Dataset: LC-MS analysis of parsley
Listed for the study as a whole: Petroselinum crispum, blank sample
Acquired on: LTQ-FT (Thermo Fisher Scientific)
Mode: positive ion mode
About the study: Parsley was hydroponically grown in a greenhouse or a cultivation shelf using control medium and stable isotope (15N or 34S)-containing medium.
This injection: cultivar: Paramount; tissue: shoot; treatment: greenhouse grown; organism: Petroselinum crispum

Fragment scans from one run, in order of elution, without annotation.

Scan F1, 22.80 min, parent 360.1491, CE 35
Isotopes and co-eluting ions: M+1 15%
343.0335	999
342.4004	509
325.0508	936
324.3429	701
316.2682	82
315.1811	76
306.8935	97
301.0179	63
300.0904	63
295.2661	44
289.0327	133
287.7906	40
285.2036	33
276.7808	127
239.8738	46
207.1958	38
198.0793	52
180.0957	67
152.1536	31
151.1499	47

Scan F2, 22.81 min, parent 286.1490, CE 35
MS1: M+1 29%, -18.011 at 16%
271.0163	53
269.0529	915
268.3252	719
258.3162	80
244.8742	82
242.1147	44
230.1393	44
226.9595	67
226.0883	47
221.0659	40
213.1948	39
197.0899	148
188.9406	32
186.9972	30
185.0787	58
175.1754	34
162.9569	41
146.9145	43
130.0315	47
124.0107	999
122.9308	37
106.9415	149

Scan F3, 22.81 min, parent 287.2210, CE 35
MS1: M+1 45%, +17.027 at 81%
279.1129	60
272.9554	43
271.0729	211
269.9612	999
268.9277	967
259.2145	66
257.2346	175
255.1624	79
251.2655	249
245.8643	196
243.0347	116
241.1274	472
231.1024	168
229.8539	55
224.9734	897
222.9084	200
216.1127	86
214.8549	241
206.7575	41
206.0558	121
205.0002	53
203.0500	60
199.0758	164
187.1592	60
174.9648	474
168.0756	44
163.0815	84
160.8921	67
155.9795	34
147.0778	43
136.8932	67
125.0038	428
123.9642	242
111.9796	62
110.9402	34
89.0368	50

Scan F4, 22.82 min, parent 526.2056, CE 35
507.9946	428
493.0986	999
482.1317	597
477.6672	712
427.7805	287
393.0262	428
365.1027	713
333.8338	293
202.1120	515
182.0561	229

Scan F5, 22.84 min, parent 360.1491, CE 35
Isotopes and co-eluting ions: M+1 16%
342.9842	657
342.3499	420
341.2248	46
324.7325	999
313.3406	43
306.8499	143
295.0098	34
288.9920	134
276.7581	84
259.1195	34
258.1250	38
180.0708	121
178.8954	36
175.0827	54
162.8563	139
153.0662	72
145.1319	59
129.0853	33
127.0248	69

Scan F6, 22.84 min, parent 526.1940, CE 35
508.0338	999
491.2066	159
479.8104	577
466.0926	107
447.9218	211
428.8624	124
428.1757	177
405.8008	177
397.0279	662
394.6777	352
393.8770	297
377.8790	280
367.1263	158
364.1177	421
346.1094	402
344.2078	158
337.8343	230
311.1414	333
231.0129	350

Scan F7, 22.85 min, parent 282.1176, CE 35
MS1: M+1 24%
268.1062	81
266.9926	50
265.9644	749
264.9894	50
264.1391	327
250.9352	77
244.7257	40
236.7666	75
235.9022	326
221.9365	55
211.2118	82
207.1674	35
199.8655	999
195.1266	69
193.0540	69
174.8181	58
174.0118	198
169.9270	31
158.9287	37
155.9827	35
151.0439	43
150.0109	330
109.0024	37
107.0450	35

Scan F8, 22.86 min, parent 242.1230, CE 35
233.1158	64
225.0334	465
223.9749	999
207.1072	82
206.0879	126
200.9172	162
199.9801	50
198.1438	41
197.0052	129
196.1189	274
194.1952	43
189.1355	65
184.9687	57
182.9729	408
181.1450	63
178.1271	92
164.1630	75
163.0769	50
150.1720	34
144.0463	43
135.1156	79
127.9369	66
125.9584	45
120.8639	49
99.0723	46
80.8839	60

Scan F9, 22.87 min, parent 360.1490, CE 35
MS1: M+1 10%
342.9843	848
342.3629	268
341.7492	160
324.8966	999
324.1705	223
322.2589	67
314.9064	59
313.2029	33
306.7609	119
298.1337	34
289.1732	54
276.8872	59
254.1668	52
213.1249	48
180.1685	91
163.0038	80
152.1325	47
126.9900	70

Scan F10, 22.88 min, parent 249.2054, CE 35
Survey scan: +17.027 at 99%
231.0247	222
205.0178	32
202.9909	46
189.0653	31
174.9276	95
173.0673	999
116.8796	122
114.9646	294
100.9182	59

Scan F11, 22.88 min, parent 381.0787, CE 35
365.3050	308
364.2774	151
362.9749	999
361.1923	79
360.3911	171
351.2683	86
346.7294	210
345.9905	621
345.0493	419
337.1494	400
335.3402	73
322.2282	86
321.0491	99
318.9690	414
317.1277	495
305.2361	210
303.6915	173
296.9109	164
291.3345	245
277.3054	92
267.2933	72
264.7374	66
251.0862	275
248.8443	711
237.1401	93
234.2446	357
233.0074	62
219.0417	778
217.8572	197
216.1646	115
201.9672	249
201.0378	978
180.0504	59
178.8097	73
147.0904	115
144.0453	46

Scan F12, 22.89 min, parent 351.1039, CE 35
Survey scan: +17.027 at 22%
334.1119	156
333.2750	999
332.6708	159
327.9991	55
319.3308	179
316.0807	53
315.1623	78
307.1333	85
305.0718	145
296.8873	74
296.1832	97
289.0100	172
277.0706	117
267.2874	43
253.0811	47
234.8549	34
227.2364	46
170.2189	51
163.0743	46
151.0638	34
138.9060	74
112.9054	80

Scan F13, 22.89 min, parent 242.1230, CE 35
233.0245	94
225.0738	655
224.0706	999
214.1044	59
212.0176	36
207.1037	186
206.2281	54
201.0295	316
199.8922	61
198.0918	40
197.0693	154
196.0992	300
185.9714	50
184.9769	47
182.9557	589
170.1111	58
163.0517	33
157.9715	32
145.0107	58
144.1124	101
138.9946	72
129.1650	54
128.0714	73
126.1143	34
115.0117	30
111.0219	78
109.0474	50
108.0600	53
97.0125	32
96.0150	34
80.0690	76

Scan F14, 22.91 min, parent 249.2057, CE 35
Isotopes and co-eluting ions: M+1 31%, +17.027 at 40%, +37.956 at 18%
230.9784	182
202.9680	41
193.0699	43
175.0761	73
172.9232	999
116.9765	96
114.9247	344

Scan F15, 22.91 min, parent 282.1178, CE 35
272.7062	117
267.0052	42
266.1331	382
265.2597	112
264.1364	230
251.0050	31
246.1453	117
236.0331	292
217.9744	36
212.1775	41
201.0862	65
199.9761	999
193.1662	70
191.1550	48
173.9980	78
169.9762	74
159.9113	45
150.1495	163
110.9202	40
107.0336	42

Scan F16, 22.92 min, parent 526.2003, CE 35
508.1870	144
480.1168	686
432.1756	260
428.0662	372
422.3494	275
410.3666	187
392.4716	999
376.8475	664
376.1313	144
374.0022	346
369.1724	131
346.0357	300
339.2908	614
334.2672	275
332.9660	249
302.1910	258
288.9821	115

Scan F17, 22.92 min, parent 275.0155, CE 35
258.1936	44
257.0831	999
252.1956	70
233.9306	43
229.0311	263
227.0025	34
225.2523	43
218.2483	57
217.2046	39
215.9247	87
215.0949	101
212.9794	56
191.2229	38
183.1269	46
170.1246	81
164.2142	40
146.0411	119
112.9841	72
83.0899	35

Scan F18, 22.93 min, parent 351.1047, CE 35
342.0986	38
333.1258	999
322.8723	48
319.2947	101
315.2543	51
310.1687	40
305.1644	175
301.1555	39
296.9920	63
288.9533	142
256.7806	35
237.0050	31
234.0542	53
176.9021	52
100.8930	48

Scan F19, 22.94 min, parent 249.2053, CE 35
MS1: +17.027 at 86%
230.9946	150
213.0073	33
188.9491	31
174.8724	70
172.9549	999
116.9536	125
114.8436	337
100.9438	54

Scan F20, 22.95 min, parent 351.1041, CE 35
333.2092	999
308.0684	33
307.0912	71
305.1136	110
293.0070	41
291.9026	61
291.2835	54
264.0417	41
262.8749	66
256.2816	38
201.1347	33
187.0318	33
175.2026	54
122.9201	31

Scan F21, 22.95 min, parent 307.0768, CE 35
299.2429	118
289.9568	95
276.3359	51
270.0036	35
243.1024	35
233.0399	155
179.0017	999
161.8929	210
130.9833	32
129.9249	104

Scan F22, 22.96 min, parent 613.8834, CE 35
596.2056	45
595.1895	166
485.0993	147
484.1077	999
466.0896	40
369.1985	38
356.1959	75
355.1303	680

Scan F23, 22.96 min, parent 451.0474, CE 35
435.1120	60
433.0955	999
420.7977	165
415.0042	84
410.1985	105
407.0932	124
404.9250	215
392.2696	51
391.0494	807
388.2810	146
375.1686	133
365.3979	203
363.2722	42
361.1493	140
359.3665	86
353.3281	205
327.8997	32
327.1261	67
318.7892	54
318.1270	203
317.0139	32
302.3627	118
300.8919	48
289.0657	193
274.9926	98
271.2059	35
263.7920	44
262.1336	70
258.9694	61
248.2261	73
246.1710	367
245.0479	172
226.8581	48
218.0133	48
181.9914	77
168.0764	87

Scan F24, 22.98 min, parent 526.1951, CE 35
507.4893	306
496.2488	500
480.3309	251
479.6617	710
465.9042	831
428.0973	999
412.2850	389
408.1207	388
395.1244	251
392.2681	307
333.8756	415
287.9156	365
248.0703	637
183.9884	693

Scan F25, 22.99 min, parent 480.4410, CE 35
462.0291	338
450.2870	192
448.6520	177
444.0880	325
435.2194	325
434.0496	177
426.7605	148
421.5098	518
417.8925	177
399.0493	194
380.2198	193
377.6650	368
357.9146	192
356.7796	192
352.3316	164
348.0731	559
345.8947	267
338.1750	999
333.0920	150
323.8866	162
317.9519	353
306.0116	463
296.9748	331
289.1674	165
288.3358	136
286.7918	309
277.0959	221
272.9198	180
177.1072	221
146.9645	265

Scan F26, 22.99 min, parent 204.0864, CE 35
186.9964	147
186.0067	449
183.0031	54
180.8936	142
168.0467	657
162.8795	556
158.1673	999
156.0277	232
144.9720	343
144.0158	125
138.0412	95
133.9129	342
126.9695	41
125.9443	252
116.8351	38
113.9522	296
96.9960	31
95.9168	81
84.8891	119
70.9927	46
59.9806	527

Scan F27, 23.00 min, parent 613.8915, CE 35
596.2452	112
595.1965	349
485.1907	237
484.1541	999
467.3417	31
409.1127	43
369.2114	31
356.0838	133
355.1523	587

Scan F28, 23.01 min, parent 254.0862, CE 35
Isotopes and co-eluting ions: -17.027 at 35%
218.9936	999
213.0537	42
210.2147	137
207.9731	141
206.0801	75
195.1810	49
194.2072	38
146.0460	50

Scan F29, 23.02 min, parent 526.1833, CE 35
508.2109	999
497.0795	165
479.7230	128
454.1458	141
440.8206	366
405.9851	109
396.4380	267
379.3354	271

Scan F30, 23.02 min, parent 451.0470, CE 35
435.2690	31
433.0788	999
432.0505	51
415.0521	46
405.0392	224
391.9788	55
391.0360	472
379.4566	96
362.9771	79
361.0427	146
357.0944	31
330.1924	75
329.1886	41
326.3181	57
320.0529	42
319.1705	55
318.0847	66
277.9746	100
247.2000	61
246.2378	141
244.7650	74
200.0926	55
182.8502	31

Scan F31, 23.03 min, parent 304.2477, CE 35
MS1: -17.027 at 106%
287.1616	148
286.3077	559
280.7972	200
273.2552	43
262.8435	999
257.7599	90
218.8916	70
142.1484	33

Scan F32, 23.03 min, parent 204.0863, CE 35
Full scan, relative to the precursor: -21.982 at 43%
186.9816	200
185.9752	459
180.9256	105
173.7844	31
167.9569	450
162.9209	507
162.1530	115
160.1098	39
158.0070	999
156.0954	114
144.9679	412
143.9919	135
137.9597	163
134.0989	234
127.0106	35
125.9761	286
113.9863	372
95.9020	106
85.0543	79
70.8846	33
59.9591	513

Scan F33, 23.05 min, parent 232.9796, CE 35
217.8825	144
209.7976	137
191.8416	999
176.9577	42

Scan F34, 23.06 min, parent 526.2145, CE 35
509.0685	390
507.8773	630
497.0233	461
481.4942	341
479.9305	904
472.9918	707
471.9846	999
462.7098	413
457.9227	540
437.0176	692
434.2966	255
403.9091	489
394.7269	433
391.9508	605
390.0064	192
374.0223	161
364.2457	430
350.0682	176
348.1398	967
346.2510	129
345.3522	193
343.8368	256

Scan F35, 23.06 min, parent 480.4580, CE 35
461.6623	487
456.7696	251
452.3619	66
448.8902	512
444.0303	278
439.2787	205
436.9354	131
435.6972	492
434.0028	629
420.6739	85
415.1079	298
402.1824	371
390.0359	269
375.3208	165
363.9772	405
362.3908	133
349.6558	169
348.0822	186
346.2290	151
341.0340	213
338.9159	251
331.9591	130
324.0031	94
318.1244	999
315.0162	85
305.0286	170
299.1652	204
295.3093	94
281.7678	149
267.2167	130

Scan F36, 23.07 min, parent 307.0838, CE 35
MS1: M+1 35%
299.1809	87
289.0128	131
288.2554	44
270.1707	32
265.9081	123
260.8143	161
230.8655	30
216.8649	61
176.0776	69
163.9181	62
129.9949	999

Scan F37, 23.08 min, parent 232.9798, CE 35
217.9531	135
209.8642	127
191.8205	999
176.8838	33

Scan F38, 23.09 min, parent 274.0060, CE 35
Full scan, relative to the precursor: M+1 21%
255.8618	999
246.2968	37
242.1185	31
237.9979	151
232.7944	165
230.0238	44
228.1201	160
217.2482	91
214.0705	54
213.2473	61
183.9069	41
177.9615	35
165.1907	31
161.0925	33
158.0191	56
151.9402	74
143.9707	49
143.0019	55
83.9816	39

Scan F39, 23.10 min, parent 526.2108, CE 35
509.2253	573
508.0439	999
506.8278	473
490.8115	155
479.9397	516
476.7628	160
466.0977	629
462.8488	259
451.7405	111
428.0038	136
422.8674	99
413.9415	320
380.2352	123
365.3459	175
363.8329	430
170.0643	245

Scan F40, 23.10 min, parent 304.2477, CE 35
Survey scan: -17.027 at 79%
286.9235	667
286.0718	999
280.6946	139
276.1356	45
262.8433	782
258.0115	49
257.1395	34
242.2671	46
219.0115	49
198.8649	81
176.2002	33
141.9758	48
